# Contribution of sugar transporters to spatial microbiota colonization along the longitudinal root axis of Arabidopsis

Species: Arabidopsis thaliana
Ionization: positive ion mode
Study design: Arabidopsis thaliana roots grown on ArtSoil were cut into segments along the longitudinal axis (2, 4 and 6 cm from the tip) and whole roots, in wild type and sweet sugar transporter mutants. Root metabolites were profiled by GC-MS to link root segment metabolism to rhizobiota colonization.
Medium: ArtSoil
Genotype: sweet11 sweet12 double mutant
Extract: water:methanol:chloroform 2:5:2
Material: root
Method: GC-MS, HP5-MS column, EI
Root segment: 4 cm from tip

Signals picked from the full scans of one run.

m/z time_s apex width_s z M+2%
102.0 372 4.7e3 1 - -
129.0 372 3.3e3 3 - -
61.0 372 3.2e3 2 - -
203.0 372 2.3e3 1 - -
228.0 372 2.3e3 2 1 -
143.0 373 3.5e3 2 - -
128.0 374 4.5e3 3 - -
174.1 375 8.5e3 1 - -
221.0 376 4.3e3 1 1 15
197.0 376 2.5e3 1 - -
251.0 376 2.4e3 1 1 -
83.0 377 2.1e3 1 - -
117.0 378 1.3e4 2 - -
132.0 378 6.2e3 2 - -
129.0 378 3.5e3 2 - -
145.0 378 2.5e3 2 - -
116.0 378 1.7e3 2 - -
105.0 380 3.2e3 2 - -
66.0 381 1.3e4 2 - -
133.0 381 1.0e4 2 - -
81.0 381 2.9e3 2 - -
95.0 381 1.8e3 2 - -
205.0 381 1.4e4 1 1 -
161.1 381 6.8e3 1 1 13
150.0 381 2.0e3 2 - -
124.0 383 1.7e3 1 - -
173.1 386 4.2e3 1 1 -
98.1 386 3.8e3 2 - -
201.1 386 1.1e4 2 1 7
145.0 386 6.1e3 1 - -
160.1 386 5.9e3 1 1 14
117.0 386 5.4e3 2 - -
83.1 386 3.5e3 1 - -
143.0 386 3.2e3 2 - -
129.0 386 3.1e3 2 - -
144.1 387 3.2e3 2 - -
154.0 389 5.2e3 1 1 20
146.0 389 3.1e3 5 - -
72.1 389 1.6e4 2 - -
120.0 390 3.1e3 1 - -
